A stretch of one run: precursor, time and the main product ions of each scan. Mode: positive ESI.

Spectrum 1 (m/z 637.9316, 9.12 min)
m/z 87.0489 (100) 175.1368 (19) 203.1318 (28) 417.2482 (17) 617.4113 (33) 617.9138 (20) 635.1487 (90) 636.1552 (43)

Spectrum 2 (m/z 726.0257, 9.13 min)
m/z 117.0962 (100) 157.1055 (32) 175.1362 (97) 186.1261 (48) 233.1792 (63) 349.2633 (42) 447.2906 (39)

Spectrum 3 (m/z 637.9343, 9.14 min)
m/z 87.0478 (100) 175.1377 (28) 460.8202 (18) 617.4122 (26) 617.9090 (25) 635.1490 (42) 636.1527 (20)

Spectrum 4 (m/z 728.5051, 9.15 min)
m/z 87.0495 (10) 117.0946 (13) 175.1355 (13) 725.1561 (4) 728.5009 (100)

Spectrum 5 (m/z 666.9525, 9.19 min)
m/z 87.0486 (100) 88.0523 (17) 145.0896 (12) 175.1419 (12) 203.1339 (26) 233.1793 (11) 646.4340 (25) 646.9329 (28)

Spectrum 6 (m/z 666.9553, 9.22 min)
m/z 87.0485 (100) 88.0519 (14) 99.0856 (10) 117.0961 (9) 175.1368 (9) 203.1300 (18) 229.1487 (10) 417.2527 (10) 475.2926 (13) 533.3384 (11) 646.4351 (25) 646.9409 (20) 663.4553 (9)

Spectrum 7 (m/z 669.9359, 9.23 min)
m/z 81.0376 (4) 87.0489 (26) 200.1236 (3) 203.1318 (7) 261.1667 (3) 341.1986 (5) 533.3328 (3) 646.4350 (8) 646.9284 (8) 669.9345 (100)

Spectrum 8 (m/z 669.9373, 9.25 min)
m/z 87.0484 (20) 88.0517 (3) 115.0819 (3) 117.0941 (3) 145.0888 (4) 203.1285 (5) 226.9549 (3) 238.0147 (3) 417.2460 (3) 617.9120 (3) 646.3787 (4) 646.4329 (9) 646.9294 (7) 669.9336 (100)

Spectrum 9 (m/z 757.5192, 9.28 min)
m/z 87.0485 (3) 117.0957 (10) 118.0987 (4) 157.1186 (3) 175.1382 (9) 186.1274 (3) 215.1463 (3) 233.1790 (4) 291.2186 (3) 757.5206 (100)

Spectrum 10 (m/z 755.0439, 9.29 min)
m/z 87.0477 (32) 108.0907 (42) 115.0818 (30) 117.0949 (100) 157.1286 (43) 175.1379 (100) 186.1268 (66) 233.1803 (36) 313.2008 (35) 389.2527 (42)

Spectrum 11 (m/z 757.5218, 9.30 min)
m/z 87.0497 (4) 99.0831 (3) 117.0955 (13) 157.1059 (3) 175.1385 (6) 233.1801 (6) 354.0768 (3) 447.2946 (3) 757.5245 (100)

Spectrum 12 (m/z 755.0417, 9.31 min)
m/z 99.0851 (56) 117.0961 (79) 175.1377 (53) 215.1521 (35) 233.1789 (100) 331.2105 (42)

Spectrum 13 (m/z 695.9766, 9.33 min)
m/z 87.0486 (100) 175.1375 (13) 203.1318 (30) 417.2415 (13) 675.4636 (20) 675.9438 (12)

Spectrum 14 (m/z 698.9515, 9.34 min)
m/z 87.0478 (19) 117.0938 (4) 175.1378 (4) 203.1261 (7) 261.1725 (3) 520.7731 (4) 675.4370 (5) 675.9583 (5) 676.4370 (3) 695.7313 (3) 698.9542 (100)

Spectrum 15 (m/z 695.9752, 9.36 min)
m/z 87.0487 (100) 88.0523 (9) 99.0845 (6) 101.0981 (6) 117.0948 (10) 145.0890 (10) 157.1265 (5) 200.1279 (9) 203.1311 (23) 233.1780 (7) 255.1577 (8) 261.1717 (8) 319.2112 (8) 359.2070 (6) 417.2474 (7) 457.2788 (6) 475.2867 (6) 675.4547 (18) 675.9565 (13) 676.4590 (7) 692.4648 (6)

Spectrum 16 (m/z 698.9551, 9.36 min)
m/z 87.0488 (20) 88.0506 (3) 117.0956 (3) 145.0904 (3) 175.1360 (2) 203.1317 (3) 261.1746 (2) 341.1992 (2) 417.2522 (3) 446.7274 (2) 457.2855 (2) 533.3380 (2) 675.4558 (8) 675.9471 (4) 676.4520 (3) 695.9779 (4) 698.9547 (100)

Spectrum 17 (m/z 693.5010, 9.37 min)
m/z 87.0484 (100) 117.0953 (19) 175.1405 (7) 200.1254 (15) 203.1318 (25) 261.1750 (12) 417.2429 (8) 429.2841 (7) 444.7729 (8) 675.4580 (9) 691.4631 (34) 691.9683 (8)

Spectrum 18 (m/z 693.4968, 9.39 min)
m/z 87.0487 (100) 99.0845 (10) 117.0945 (24) 145.0903 (7) 175.1328 (7) 203.1295 (21) 417.2492 (11) 582.7260 (10) 583.7260 (8) 649.4160 (11) 675.4556 (18) 675.9478 (8) 690.4502 (10) 691.4627 (14)

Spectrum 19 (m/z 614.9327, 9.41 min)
m/z 99.0831 (28) 157.1272 (82) 158.1313 (30) 184.8944 (33) 594.4100 (36) 611.3937 (49) 611.8900 (100) 612.3909 (89)

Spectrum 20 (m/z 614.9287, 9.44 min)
m/z 117.0940 (26) 157.1253 (65) 362.8279 (17) 594.4091 (20) 594.9050 (20) 611.3862 (22) 611.8917 (100) 612.4062 (27) 613.4255 (17)

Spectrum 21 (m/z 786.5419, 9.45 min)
m/z 117.0960 (14) 175.1358 (10) 186.1265 (4) 371.2459 (4) 505.3421 (3) 588.7667 (3) 783.1918 (7) 783.5402 (4) 783.8564 (3) 786.5449 (100)

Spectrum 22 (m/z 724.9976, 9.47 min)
m/z 87.0485 (100) 117.0942 (16) 145.0886 (8) 175.1376 (15) 200.1223 (9) 203.1304 (17) 204.1331 (9) 233.1801 (16) 533.3544 (9) 704.4761 (9) 710.4822 (9) 721.4869 (16) 722.2591 (8)

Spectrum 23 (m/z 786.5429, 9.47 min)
m/z 117.0942 (14) 157.1076 (3) 175.1370 (9) 186.1302 (5) 233.1756 (7) 291.2218 (2) 389.2510 (3) 505.3378 (3) 621.4177 (2) 782.8452 (4) 783.5337 (4) 783.8661 (2) 786.5428 (100)

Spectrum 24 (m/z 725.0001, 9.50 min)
m/z 81.0358 (7) 87.0488 (100) 88.0511 (10) 99.0845 (6) 117.0953 (12) 145.0879 (6) 157.1243 (7) 175.1410 (7) 203.1329 (14) 255.1594 (5) 256.0204 (5) 261.1732 (7) 319.2168 (7) 341.1996 (5) 533.3336 (5) 704.4703 (20) 704.9680 (11) 705.4778 (6) 707.4513 (6) 721.5093 (8) 721.7425 (8) 722.0048 (6) 724.9947 (6)

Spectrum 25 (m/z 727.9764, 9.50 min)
m/z 87.0489 (26) 117.0949 (3) 145.0944 (3) 157.1265 (3) 200.1257 (3) 203.1312 (7) 261.1714 (2) 336.0709 (2) 417.2428 (2) 504.3297 (2) 515.3170 (2) 533.3440 (4) 649.4235 (2) 704.4731 (5) 704.9768 (3) 705.4737 (2) 724.9940 (3) 725.4884 (2) 726.4756 (2) 727.9771 (100)

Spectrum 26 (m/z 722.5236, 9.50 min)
m/z 81.0362 (11) 87.0489 (100) 117.0945 (32) 175.1375 (21) 200.1254 (12) 203.1308 (24) 229.1476 (11) 233.1763 (12) 261.1724 (8) 291.2173 (8) 319.2227 (8) 341.1928 (11) 417.2449 (15) 475.2902 (9) 496.3456 (8) 679.4554 (8) 704.4653 (11) 707.4565 (8) 719.4993 (9) 720.7518 (7) 720.9918 (31)

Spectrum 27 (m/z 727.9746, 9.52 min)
m/z 81.0367 (2) 87.0484 (28) 99.0856 (2) 117.0965 (4) 139.0775 (2) 145.0918 (3) 175.1359 (2) 203.1308 (4) 229.1436 (2) 261.1732 (2) 341.1953 (3) 359.2051 (2) 457.2847 (2) 475.2842 (2) 496.3394 (2) 531.3203 (2) 533.3294 (3) 583.3896 (2) 591.3796 (2) 605.4139 (2) 618.7741 (2) 649.4067 (2) 704.4638 (4) 704.9744 (2) 724.7574 (3) 725.4949 (2) 725.8192 (2) 727.9772 (100)

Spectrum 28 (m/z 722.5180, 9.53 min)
m/z 81.0346 (6) 87.0494 (100) 88.0527 (6) 99.0826 (7) 115.0815 (6) 117.0949 (17) 145.0896 (7) 175.1401 (14) 200.1288 (10) 203.1322 (44) 229.1438 (7) 233.1836 (11) 255.1589 (7) 261.1718 (8) 319.2169 (7) 341.1946 (8) 373.2466 (10) 409.2679 (7) 417.2513 (9) 649.4164 (8) 720.9677 (12)

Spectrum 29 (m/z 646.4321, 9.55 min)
m/z 157.1269 (12) 429.2828 (4) 623.4280 (4) 623.9343 (7) 624.9407 (4) 646.4293 (100)

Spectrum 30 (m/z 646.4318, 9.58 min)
m/z 99.0844 (5) 115.0790 (5) 117.0961 (4) 157.1253 (5) 623.4219 (8) 623.9323 (6) 646.4297 (100)

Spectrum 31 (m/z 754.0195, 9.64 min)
m/z 87.0488 (100) 88.0521 (5) 117.0957 (13) 144.0808 (5) 145.0898 (15) 175.1357 (12) 200.1243 (10) 203.1304 (21) 229.1412 (5) 233.1810 (10) 255.1625 (9) 261.1718 (5) 341.1943 (6) 359.2071 (6) 399.2382 (5) 417.2494 (8) 447.3014 (7) 475.2991 (5) 707.4601 (5) 733.4880 (10) 734.0069 (10) 754.0133 (9)

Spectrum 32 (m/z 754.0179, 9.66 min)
m/z 81.0363 (9) 87.0487 (100) 88.0500 (6) 89.0643 (5) 99.0840 (5) 115.0815 (8) 117.0951 (35) 145.0887 (11) 157.1271 (7) 175.1357 (8) 200.1243 (9) 203.1292 (28) 233.1782 (6) 261.1747 (13) 319.2144 (6) 341.1929 (6) 417.2500 (10) 438.2859 (7) 457.2766 (7) 475.2930 (9) 533.3207 (6) 591.3638 (5) 649.4119 (7) 707.4449 (5) 728.5068 (5) 733.5002 (19) 733.9981 (20)

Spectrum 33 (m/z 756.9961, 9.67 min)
m/z 87.0482 (26) 88.0521 (2) 115.0799 (3) 117.0951 (2) 133.0909 (2) 175.1383 (4) 197.1150 (2) 200.1231 (3) 203.1308 (7) 204.1326 (2) 233.1782 (2) 255.1614 (3) 261.1726 (4) 341.1984 (3) 359.2074 (2) 399.2365 (2) 417.2451 (3) 475.2852 (3) 533.3400 (2) 591.3771 (2) 649.4083 (2) 707.4583 (3) 733.4922 (5) 733.9991 (2) 754.0208 (3) 754.5260 (2) 755.0240 (2) 756.9977 (100)

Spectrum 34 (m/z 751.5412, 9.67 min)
m/z 59.0556 (7) 87.0490 (100) 115.0779 (9) 117.0942 (30) 145.0877 (11) 157.1255 (13) 175.1348 (16) 200.1252 (12) 203.1324 (40) 233.1782 (12) 261.1756 (15) 319.2129 (11) 417.2395 (10) 455.3005 (8) 548.3643 (8) 649.4075 (9) 689.4590 (9) 733.4904 (12) 737.4942 (7) 748.4936 (11) 749.5006 (8)

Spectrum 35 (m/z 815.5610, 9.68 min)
m/z 81.0355 (7) 87.0483 (5) 117.0947 (10) 175.1370 (12) 186.1280 (9) 215.1476 (4) 233.1797 (6) 255.1597 (3) 621.4185 (4) 813.1073 (4) 815.5652 (100)

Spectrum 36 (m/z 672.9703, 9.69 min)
m/z 87.0489 (47) 99.0826 (32) 157.1259 (34) 177.1223 (15) 233.1786 (18) 409.2689 (15) 429.2773 (16) 453.3043 (16) 525.3467 (17) 669.4290 (81) 669.9343 (100) 670.4357 (69) 670.9363 (36)

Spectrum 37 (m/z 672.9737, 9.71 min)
m/z 87.0493 (14) 99.0821 (23) 117.0951 (21) 157.1281 (63) 158.1293 (18) 175.1331 (15) 233.1763 (20) 352.8329 (15) 496.3310 (15) 652.4441 (20) 652.9571 (22) 669.4307 (91) 669.9350 (100) 670.4354 (42)

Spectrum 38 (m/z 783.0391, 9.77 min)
m/z 81.0367 (9) 87.0485 (100) 88.0516 (13) 115.0796 (13) 117.0953 (17) 133.0946 (8) 145.0901 (11) 157.1267 (10) 175.1374 (18) 200.1283 (15) 203.1323 (40) 233.1762 (14) 261.1708 (15) 417.2495 (11) 467.3034 (7) 475.2839 (7) 540.7949 (7) 762.5125 (10) 779.4847 (12) 779.5257 (8) 780.5332 (10)

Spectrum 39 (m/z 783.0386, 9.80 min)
m/z 87.0490 (100) 99.0869 (9) 115.0805 (9) 117.0950 (21) 145.0921 (13) 157.1283 (6) 175.1377 (14) 186.1303 (6) 200.1254 (15) 203.1315 (44) 233.1789 (11) 258.1665 (6) 261.1773 (12) 262.1844 (5) 319.2094 (9) 341.1945 (13) 399.2373 (7) 417.2518 (7) 475.2857 (6) 487.3224 (6) 531.3211 (6) 591.3756 (8) 707.4357 (6) 762.5061 (6) 779.5120 (5) 779.7573 (5) 780.5335 (10) 783.0406 (9)

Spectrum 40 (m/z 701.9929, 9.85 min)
m/z 87.0493 (9) 99.0839 (22) 115.0791 (16) 117.0948 (19) 157.1273 (40) 175.1340 (15) 206.1417 (9) 226.9546 (31) 489.3219 (10) 584.3812 (9) 641.4402 (9) 681.4716 (9) 681.9695 (11) 698.4550 (61) 698.9604 (100) 699.1793 (12) 699.2289 (32) 699.4681 (80) 699.7343 (13) 699.9749 (24) 700.2347 (9) 700.4712 (13)

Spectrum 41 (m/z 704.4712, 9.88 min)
m/z 99.0845 (9) 115.0771 (4) 117.0962 (5) 157.1261 (18) 158.1309 (7) 158.9661 (6) 162.0562 (4) 175.1384 (8) 186.1288 (7) 226.9516 (5) 233.1797 (4) 371.2476 (4) 429.2857 (4) 438.7963 (4) 447.2924 (6) 487.3271 (5) 497.3226 (4) 505.3265 (5) 607.4024 (3) 681.4618 (5) 701.4741 (5) 702.7219 (5) 704.4713 (100)

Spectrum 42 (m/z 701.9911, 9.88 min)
m/z 99.0835 (15) 115.0777 (18) 117.0935 (14) 157.1264 (49) 226.9565 (23) 429.2831 (16) 438.2854 (10) 496.3285 (9) 516.3575 (10) 525.3526 (15) 583.8915 (10) 698.4476 (66) 698.9559 (100) 699.2404 (32) 699.4679 (52) 699.9565 (13) 700.4719 (13)

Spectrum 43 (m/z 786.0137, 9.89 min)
m/z 87.0489 (29) 117.0940 (3) 200.1254 (6) 203.1322 (11) 291.2179 (5) 319.2197 (3) 341.1924 (4) 417.2531 (4) 531.3325 (3) 533.3329 (3) 707.4454 (3) 708.4614 (3) 762.5101 (4) 782.8603 (12) 783.0186 (3) 783.1328 (3) 783.2061 (13) 783.5233 (8) 783.8556 (8) 784.1865 (3) 786.0186 (100)

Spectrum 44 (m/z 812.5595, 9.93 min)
m/z 81.0359 (10) 87.0481 (100) 99.0865 (7) 115.0796 (7) 117.0942 (13) 157.1256 (7) 175.1376 (23) 200.1247 (12) 203.1296 (29) 229.1446 (10) 233.1780 (15) 244.1721 (5) 258.1649 (5) 261.1733 (7) 319.2165 (6) 475.2860 (5) 649.4192 (7) 765.4934 (7) 812.5525 (7)

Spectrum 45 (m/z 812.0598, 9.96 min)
m/z 59.0539 (5) 81.0359 (9) 87.0492 (100) 88.0513 (12) 99.0859 (6) 108.0921 (7) 115.0802 (6) 117.0961 (25) 145.0905 (17) 157.1256 (8) 159.1411 (5) 175.1374 (14) 200.1280 (9) 203.1304 (32) 229.1456 (9) 233.1798 (10) 258.1652 (5) 261.1740 (16) 291.2172 (5) 319.2194 (8) 341.1990 (8) 359.2172 (6) 475.2899 (5) 533.3298 (6) 727.4694 (5) 792.0355 (12) 792.5427 (7) 812.0621 (9)

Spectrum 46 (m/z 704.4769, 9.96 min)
m/z 81.0352 (7) 87.0480 (6) 90.9823 (7) 99.0859 (6) 115.0827 (12) 117.0962 (13) 157.1275 (17) 177.1227 (5) 197.1157 (6) 226.9538 (16) 417.2628 (5) 496.3319 (6) 504.3228 (6) 525.3530 (7) 525.8607 (8) 554.3699 (8) 642.4341 (8) 681.4767 (9) 682.9770 (6) 702.4856 (6) 704.4676 (100)

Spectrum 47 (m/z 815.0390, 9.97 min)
m/z 87.0489 (22) 117.0972 (2) 145.0892 (3) 200.1242 (7) 203.1316 (7) 229.1469 (3) 233.1760 (3) 255.1628 (2) 258.1677 (2) 261.1729 (5) 313.2018 (2) 319.2147 (2) 341.1929 (2) 417.2483 (3) 457.2804 (2) 576.3864 (2) 591.3828 (3) 765.5071 (2) 791.5386 (2) 812.0535 (2) 812.5645 (4) 813.0609 (3) 815.0399 (100)

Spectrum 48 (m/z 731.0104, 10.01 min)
m/z 87.0499 (27) 99.0862 (17) 115.0790 (20) 117.0946 (21) 157.1267 (76) 175.1372 (16) 177.1226 (18) 186.1264 (15) 226.9545 (16) 233.1780 (17) 320.8636 (15) 371.2422 (14) 380.2476 (14) 409.2643 (13) 411.2809 (16) 438.2911 (12) 482.3158 (12) 583.3945 (11) 710.4922 (12) 711.0049 (11) 727.4725 (49) 727.9774 (100) 728.2513 (22) 728.4799 (54) 728.7553 (25) 728.9779 (20)

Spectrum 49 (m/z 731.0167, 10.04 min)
m/z 87.0505 (19) 99.0859 (42) 115.0793 (19) 117.0953 (40) 157.1261 (100) 166.1332 (21) 175.1374 (18) 177.1212 (12) 233.1781 (23) 371.2389 (12) 429.2805 (14) 438.7777 (11) 583.9086 (19) 618.7827 (12) 679.4625 (11) 724.4972 (11) 727.4716 (94) 727.9791 (93) 728.2631 (19) 728.4774 (36) 728.7552 (12) 728.9703 (15) 729.4890 (15)

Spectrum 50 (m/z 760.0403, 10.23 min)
m/z 81.0357 (10) 87.0481 (12) 99.0847 (12) 115.0781 (13) 117.0956 (19) 157.1271 (38) 175.1358 (16) 186.1257 (11) 226.9552 (25) 233.1822 (14) 438.2941 (8) 447.2915 (9) 496.3322 (8) 582.7209 (9) 621.4197 (9) 623.4071 (9) 641.4419 (11) 739.5046 (9) 756.5002 (51) 757.0038 (100) 757.5007 (45) 757.7716 (16) 758.0153 (48) 758.2858 (10)

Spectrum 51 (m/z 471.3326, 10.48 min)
m/z 135.0090 (7) 471.3328 (100)

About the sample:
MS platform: impact
Study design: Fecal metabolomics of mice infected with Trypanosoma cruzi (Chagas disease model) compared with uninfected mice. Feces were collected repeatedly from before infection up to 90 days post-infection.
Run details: run type: pooled QC; method: LC-MS C18 positive ESI, maXis Impact
MassIVE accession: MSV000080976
